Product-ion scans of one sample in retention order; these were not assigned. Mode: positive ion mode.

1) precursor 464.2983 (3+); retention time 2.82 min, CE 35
"mass/charge","norm. int."
"124.080","8"
"131.069","7"
"133.085","100"
"155.098","10"
"173.462","29"
"177.111","41"
"195.121","6"
"199.124","12"
"221.138","30"
"239.148","6"
"239.709","4"
"243.150","11"
"243.652","5"
"248.710","4"
"265.163","6"
"283.173","5"
"309.191","5"
"353.217","8"
"372.581","4"
"397.243","6"
"415.254","5"
"447.404","24"
"503.305","5"
"543.172","5"
"635.383","7"
"784.490","5"
"812.575","5"
"1164.224","5"

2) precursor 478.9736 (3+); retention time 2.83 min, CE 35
"mass/charge","norm. int."
"124.080","13"
"131.070","5"
"133.085","100"
"134.088","8"
"146.093","5"
"147.352","4"
"147.361","6"
"155.098","11"
"168.106","4"
"173.463","6"
"177.111","54"
"178.115","5"
"199.124","17"
"199.626","9"
"221.137","30"
"221.639","5"
"243.150","12"
"265.164","7"
"283.175","7"
"309.189","8"
"327.200","5"
"353.215","5"
"461.338","4"
"547.330","5"
"564.356","5"
"591.357","7"
"635.385","7"
"697.436","4"

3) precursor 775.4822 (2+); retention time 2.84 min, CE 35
"mass/charge","norm. int."
"131.070","8"
"133.085","100"
"147.340","5"
"147.350","5"
"147.360","5"
"147.369","5"
"173.461","6"
"175.095","5"
"177.111","41"
"199.124","11"
"207.638","7"
"221.138","29"
"243.151","5"
"265.164","8"
"283.174","6"
"309.191","5"
"353.218","8"
"397.241","6"
"766.967","5"
"767.471","7"
"775.483","6"
"961.596","5"
"1137.696","5"
"1225.753","5"
"1269.772","7"
"1312.803","9"
"1356.841","5"
"1357.832","5"

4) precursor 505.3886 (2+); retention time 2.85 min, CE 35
"mass/charge","norm. int."
"104.285","8"
"109.989","12"
"117.090","12"
"133.085","100"
"173.455","20"
"173.464","37"
"177.111","49"
"197.720","12"
"199.124","18"
"221.137","39"
"226.137","16"
"226.779","14"
"248.043","13"
"353.627","13"
"362.222","39"
"374.056","13"
"527.939","15"
"547.332","17"
"720.359","14"
"740.751","15"
"956.190","15"

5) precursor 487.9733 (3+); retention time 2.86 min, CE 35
"mass/charge","norm. int."
"133.085","77"
"141.066","34"
"141.929","32"
"147.333","35"
"147.343","57"
"147.352","74"
"147.362","90"
"147.370","69"
"147.380","54"
"147.388","43"
"154.377","39"
"164.757","45"
"173.462","100"
"175.799","44"
"180.542","45"
"210.040","41"
"212.522","43"
"222.537","41"
"280.610","43"
"324.732","45"
"361.661","43"
"728.926","48"

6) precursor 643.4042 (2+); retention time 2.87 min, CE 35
"mass/charge","norm. int."
"117.091","10"
"124.080","6"
"132.367","6"
"133.085","100"
"137.349","8"
"163.315","7"
"168.476","7"
"173.460","81"
"177.111","46"
"192.325","7"
"199.125","10"
"221.137","26"
"243.149","14"
"249.893","8"
"283.174","15"
"297.718","9"
"398.933","9"
"588.191","10"
"622.655","12"
"761.695","10"
"785.496","10"
"994.758","12"
"1048.646","11"
"1049.628","12"
"1062.416","11"

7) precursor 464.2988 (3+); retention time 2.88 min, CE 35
"mass/charge","norm. int."
"122.700","12"
"124.080","12"
"124.895","11"
"131.283","11"
"131.939","11"
"133.085","100"
"133.546","12"
"133.923","10"
"143.163","10"
"143.555","11"
"146.629","11"
"158.287","12"
"160.698","12"
"173.461","68"
"177.111","57"
"182.364","12"
"205.395","12"
"221.138","24"
"249.367","15"
"308.154","18"
"400.353","17"
"447.404","52"
"464.299","93"
"489.830","17"
"629.085","15"
"827.997","16"

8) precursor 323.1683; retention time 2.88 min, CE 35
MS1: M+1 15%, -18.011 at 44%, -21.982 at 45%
"mass/charge","norm. int."
"65.044","4"
"68.057","4"
"70.065","6"
"98.060","8"
"104.073","4"
"126.054","4"
"131.144","4"
"167.167","4"
"197.091","6"
"323.168","100"

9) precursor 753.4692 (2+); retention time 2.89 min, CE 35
"mass/charge","norm. int."
"130.501","4"
"131.070","13"
"133.085","100"
"149.036","5"
"153.223","6"
"163.640","6"
"173.460","88"
"177.111","41"
"194.316","5"
"200.837","6"
"216.182","5"
"221.138","22"
"243.151","8"
"265.163","7"
"289.224","5"
"309.072","5"
"309.190","8"
"327.990","6"
"338.219","7"
"353.217","10"
"357.917","6"
"397.242","7"
"723.438","7"
"730.796","6"
"744.954","8"
"1092.669","7"
"1136.684","9"
"1383.726","7"

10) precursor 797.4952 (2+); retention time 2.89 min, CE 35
"mass/charge","norm. int."
"133.085","100"
"134.089","7"
"173.458","82"
"175.096","10"
"177.112","42"
"197.546","6"
"199.125","12"
"201.722","6"
"219.122","7"
"221.138","35"
"227.117","6"
"229.444","6"
"265.162","6"
"267.346","6"
"283.174","8"
"353.216","13"
"373.846","7"
"500.251","6"
"788.980","14"
"789.485","14"
"789.982","7"
"797.496","16"
"1180.720","9"
"1181.721","9"
"1216.904","7"
"1225.749","9"
"1340.824","7"
"1378.629","7"

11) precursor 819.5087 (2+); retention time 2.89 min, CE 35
"mass/charge","norm. int."
"147.354","13"
"147.364","16"
"177.111","100"
"199.125","42"
"221.138","62"
"229.651","18"
"243.150","17"
"251.663","14"
"265.164","15"
"283.174","14"
"309.189","19"
"353.217","12"
"397.243","17"
"441.268","13"
"465.724","12"
"811.491","32"
"819.511","37"
"1136.695","12"
"1180.715","19"
"1181.717","19"
"1224.746","16"
"1225.750","12"
"1268.776","15"
"1269.768","20"
"1312.802","14"
"1313.804","14"
"1400.859","16"
"1401.840","13"

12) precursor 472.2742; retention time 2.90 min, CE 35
"mass/charge","norm. int."
"72.080","100"
"227.138","50"
"284.160","98"
"285.162","59"
"348.221","49"

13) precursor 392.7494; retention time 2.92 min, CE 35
"mass/charge","norm. int."
"71.085","65"
"89.059","100"
"109.150","61"
"115.859","62"
"142.014","56"
"156.083","82"
"196.127","61"
"227.965","67"
"264.836","74"

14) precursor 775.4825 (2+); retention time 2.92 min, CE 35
"mass/charge","norm. int."
"131.069","10"
"132.630","7"
"133.085","100"
"134.130","7"
"136.564","8"
"167.171","7"
"168.147","7"
"173.454","21"
"173.463","97"
"175.096","11"
"177.111","51"
"200.774","8"
"210.799","8"
"221.137","30"
"229.651","11"
"243.150","10"
"269.423","10"
"270.857","9"
"307.106","10"
"309.188","13"
"424.724","9"
"542.460","10"
"767.478","18"
"1075.636","13"
"1313.798","15"

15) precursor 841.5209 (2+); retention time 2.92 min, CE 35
"mass/charge","norm. int."
"173.459","100"
"175.096","13"
"177.111","90"
"199.125","17"
"221.137","59"
"229.651","12"
"243.151","14"
"251.663","23"
"265.165","12"
"353.217","24"
"397.243","31"
"833.009","16"
"833.507","32"
"836.350","12"
"841.522","45"
"1048.635","12"
"1137.699","12"
"1138.952","12"
"1180.724","25"
"1181.716","13"
"1268.779","14"
"1269.771","16"
"1312.798","18"
"1313.797","15"
"1357.826","19"
"1444.879","13"
"1489.901","15"
"1625.924","16"

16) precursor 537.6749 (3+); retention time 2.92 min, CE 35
"mass/charge","norm. int."
"165.488","25"
"173.457","98"
"177.111","100"
"199.124","60"
"221.137","52"
"256.110","24"
"321.727","29"
"353.216","38"
"371.814","33"
"375.765","24"
"441.270","30"
"691.382","28"
"867.749","28"
"1189.699","33"

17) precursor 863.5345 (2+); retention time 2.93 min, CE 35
"mass/charge","norm. int."
"173.459","100"
"177.111","43"
"184.948","5"
"191.272","5"
"199.124","12"
"221.137","22"
"243.151","8"
"258.427","6"
"294.955","6"
"306.038","7"
"330.663","6"
"798.611","6"
"830.717","8"
"855.022","11"
"855.516","12"
"863.529","16"
"1240.662","7"
"1268.777","12"
"1313.803","10"
"1356.825","11"
"1445.869","8"
"1446.881","8"
"1598.718","7"
"1669.954","9"

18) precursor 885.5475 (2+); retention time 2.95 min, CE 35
"mass/charge","norm. int."
"147.327","28"
"147.345","29"
"147.354","53"
"147.362","57"
"147.372","34"
"147.380","23"
"150.053","22"
"158.894","21"
"164.650","24"
"173.459","72"
"175.096","29"
"177.111","100"
"178.114","22"
"196.347","26"
"228.273","26"
"371.667","27"
"949.888","32"
"1395.422","33"
"1714.000","60"

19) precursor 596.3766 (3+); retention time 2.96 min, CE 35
"mass/charge","norm. int."
"145.060","17"
"156.760","12"
"161.427","13"
"173.456","100"
"173.466","69"
"177.111","48"
"188.710","16"
"194.674","17"
"199.124","31"
"200.032","17"
"216.122","15"
"221.137","33"
"229.652","18"
"285.516","15"
"309.190","17"
"352.816","19"
"444.670","18"
"819.283","18"
"1067.706","19"

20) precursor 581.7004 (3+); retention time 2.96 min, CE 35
"mass/charge","norm. int."
"156.850","8"
"168.436","8"
"173.453","21"
"173.462","100"
"175.799","8"
"177.111","17"
"181.043","9"
"187.518","9"
"221.138","22"
"243.367","10"
"265.163","12"
"277.164","11"
"293.634","10"
"296.938","11"
"300.338","11"
"368.624","9"
"469.804","12"
"613.082","11"
"643.351","11"
"708.445","11"
"1077.253","14"

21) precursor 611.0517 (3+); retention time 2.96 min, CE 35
"mass/charge","norm. int."
"150.163","14"
"158.000","12"
"159.844","12"
"173.456","100"
"173.466","63"
"176.701","16"
"177.111","24"
"178.957","17"
"196.092","16"
"221.138","27"
"243.149","19"
"249.778","14"
"273.127","15"
"293.549","16"
"345.360","14"
"957.087","20"

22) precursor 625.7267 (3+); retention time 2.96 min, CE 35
"mass/charge","norm. int."
"161.123","29"
"164.761","31"
"170.874","38"
"173.460","65"
"176.113","39"
"177.112","100"
"190.234","34"
"190.971","44"
"199.124","69"
"204.544","33"
"221.137","100"
"251.664","37"
"318.108","46"
"430.282","45"
"551.792","44"
"811.493","41"
"1399.896","43"
"1451.655","46"
"1629.747","49"

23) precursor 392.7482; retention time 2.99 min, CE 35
"mass/charge","norm. int."
"82.965","68"
"89.059","100"
"97.988","68"
"167.908","76"
"168.189","77"
"212.058","70"
"281.107","92"
"307.914","66"
"308.252","73"
"314.089","81"

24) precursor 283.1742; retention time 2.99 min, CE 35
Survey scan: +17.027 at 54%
"mass/charge","norm. int."
"70.065","100"
"72.080","66"
"73.028","52"
"89.059","65"
"128.070","46"
"154.096","40"

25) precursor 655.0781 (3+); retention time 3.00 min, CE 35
"mass/charge","norm. int."
"155.098","13"
"165.897","13"
"173.456","100"
"173.465","85"
"175.869","14"
"177.111","56"
"199.124","37"
"216.039","10"
"221.138","41"
"241.955","12"
"243.150","22"
"245.759","15"
"256.167","13"
"265.164","13"
"283.173","12"
"285.515","19"
"294.700","12"
"309.190","16"
"326.163","13"
"338.557","13"
"729.736","13"
"811.496","16"
"988.367","15"
"1259.318","14"
"1866.596","15"

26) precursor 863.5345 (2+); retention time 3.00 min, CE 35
"mass/charge","norm. int."
"141.141","34"
"172.252","33"
"173.227","35"
"173.455","53"
"173.464","100"
"177.111","69"
"184.967","35"
"199.124","47"
"237.700","36"
"284.179","40"
"333.390","37"
"353.215","42"
"506.993","48"
"695.846","48"
"1007.861","45"
"1110.984","45"
"1164.746","43"
"1167.732","48"
"1300.346","49"
"1650.337","65"

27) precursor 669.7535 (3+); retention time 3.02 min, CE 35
"mass/charge","norm. int."
"173.456","89"
"173.466","62"
"177.111","100"
"185.860","23"
"199.124","61"
"221.137","72"
"229.650","32"
"231.118","21"
"243.150","26"
"254.802","25"
"330.859","24"
"377.628","27"
"574.180","27"
"577.683","28"
"641.406","28"
"694.113","26"
"785.792","31"
"795.203","25"
"812.543","26"
"897.156","28"
"967.578","25"
"1576.272","31"
"1650.233","29"
"1918.461","48"

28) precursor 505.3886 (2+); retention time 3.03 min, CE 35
"mass/charge","norm. int."
"102.067","11"
"124.515","11"
"130.083","9"
"133.085","65"
"133.346","11"
"138.111","9"
"147.340","12"
"147.350","19"
"147.359","21"
"147.370","14"
"147.379","11"
"149.553","13"
"173.458","21"
"173.465","11"
"177.111","39"
"199.124","14"
"211.335","14"
"212.966","12"
"221.137","29"
"264.131","100"
"276.124","14"
"305.033","14"
"334.495","14"
"449.335","15"
"470.049","16"
"682.717","14"
"744.988","14"
"774.160","16"

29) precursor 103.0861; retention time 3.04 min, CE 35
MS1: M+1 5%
"mass/charge","norm. int."
"86.060","100"

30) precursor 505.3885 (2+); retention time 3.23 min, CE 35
"mass/charge","norm. int."
"115.286","11"
"125.411","12"
"133.085","100"
"138.534","13"
"147.340","19"
"147.350","18"
"147.358","45"
"147.368","29"
"147.377","19"
"153.032","14"
"158.755","17"
"173.463","24"
"177.111","43"
"199.124","23"
"221.137","22"
"243.151","16"
"262.500","15"
"300.781","16"
"362.221","35"
"371.087","16"
"377.453","15"
"385.367","20"
"404.285","18"
"431.630","18"
"548.858","16"
"652.410","27"
"668.457","22"
"949.226","18"

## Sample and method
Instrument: Obitrap ID-X Tribrid
Sample: method: HILIC, positive ESI, metabolomics; run type: pooled QC; material: Bone
Study: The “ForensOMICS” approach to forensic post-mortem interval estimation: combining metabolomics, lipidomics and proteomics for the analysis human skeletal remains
